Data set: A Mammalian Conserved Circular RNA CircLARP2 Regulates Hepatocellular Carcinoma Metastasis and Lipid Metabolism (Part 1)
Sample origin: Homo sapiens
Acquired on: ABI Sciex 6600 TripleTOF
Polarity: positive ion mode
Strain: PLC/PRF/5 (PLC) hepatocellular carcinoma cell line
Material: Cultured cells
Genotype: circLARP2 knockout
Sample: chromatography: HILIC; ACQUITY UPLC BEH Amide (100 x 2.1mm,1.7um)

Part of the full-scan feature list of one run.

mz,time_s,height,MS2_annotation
124.086,386,2.8e4,
405.208,387,2.3e4,
365.106,390,7.2e4,
381.079,390,3.5e4,
636.084,391,5.2e4,
361.182,392,5.7e4,
212.052,396,3.5e4,
190.070,396,2.3e4,N-acetyl-dl-glutamic acid; C7H11NO5 [M+H]+
156.076,400,7.1e5,
110.070,400,4.2e5,C5H8N3+
83.060,400,2.6e4,
574.093,400,2.4e4,
148.059,401,5.2e5,
130.049,401,3.5e5,
84.043,401,2.0e5,
102.055,401,6.2e4,
198.036,403,3.0e4,
255.058,403,2.7e4,
134.044,403,2.5e4,
429.158,403,2.7e4,
409.134,405,6.1e4,
425.106,405,4.5e4,C13H27KN2O9P+
666.132,410,4.2e4,
219.098,412,8.9e4,
229.118,413,2.9e4,
162.075,413,2.7e4,
227.113,415,2.9e4,
355.072,416,6.6e4,
377.055,416,2.7e4,
568.185,422,2.1e5,
584.158,422,4.4e4,
249.107,422,4.7e4,
205.082,426,6.7e4,Glutamylglycine; C7H12N2O5 [M+H]+
245.114,427,2.1e5,
584.156,429,2.8e4,
231.098,434,5.0e4,
345.105,436,2.8e4,
664.116,437,1.0e6,
564.049,437,2.8e4,
542.068,438,2.6e5,
524.057,438,1.7e5,
332.561,438,1.6e5,
123.055,438,1.1e5,
428.035,438,4.5e4,
262.104,439,3.1e4,C9H16N3O6+
138.054,441,3.3e5,C7H8NO2+
608.088,441,2.9e5,
335.074,441,2.8e5,
168.065,441,1.3e5,C8H10NO3+
405.008,441,5.8e4,
630.069,441,3.6e4,
371.145,441,3.0e4,
204.087,442,5.1e5,C8H14NO5+
186.075,442,4.2e5,C8H12NO4+
407.166,442,3.5e5,
126.055,442,4.7e4,
96.044,442,2.9e4,
144.065,442,1.4e5,
426.990,442,5.7e4,
489.114,445,3.0e4,
156.076,446,1.4e5,
490.224,446,5.1e4,
324.058,451,8.1e4,
346.041,451,3.9e4,
348.070,452,3.5e5,
517.124,452,2.3e4,
405.008,454,2.0e5,
584.087,454,4.1e4,Uridine diphosphate glucose; C15H24N2O17P2 [M+NH4]+
247.092,454,3.5e4,C10H11N6O2+
422.033,454,3.2e4,
195.015,454,3.1e4,C4H8N2O5P+
616.042,454,2.5e4,
212.042,455,2.2e6,
423.078,455,7.4e5,C8H21N6O10P2+
132.076,455,1.8e5,
114.066,455,1.0e5,
194.032,455,6.7e4,
426.989,455,2.8e4,
216.014,456,3.6e4,
445.058,456,2.4e4,
634.108,456,2.3e4,
277.138,459,7.2e4,
234.087,460,1.2e5,
123.055,460,4.1e4,
444.029,464,2.7e4,
110.070,465,6.4e4,
156.076,466,1.0e5,histidine; C6H9N3O2 [M+H]+
203.149,466,5.7e4,C8H19N4O2+
259.092,469,2.8e4,
428.036,470,1.2e5,
277.102,471,2.0e5,
245.076,472,8.1e4,
263.086,472,4.1e4,
484.117,472,4.1e5,
484.114,473,4.2e5,
292.981,473,1.7e5,
334.124,473,8.8e4,
310.008,473,8.6e4,
176.994,473,7.3e4,
249.070,473,3.9e4,
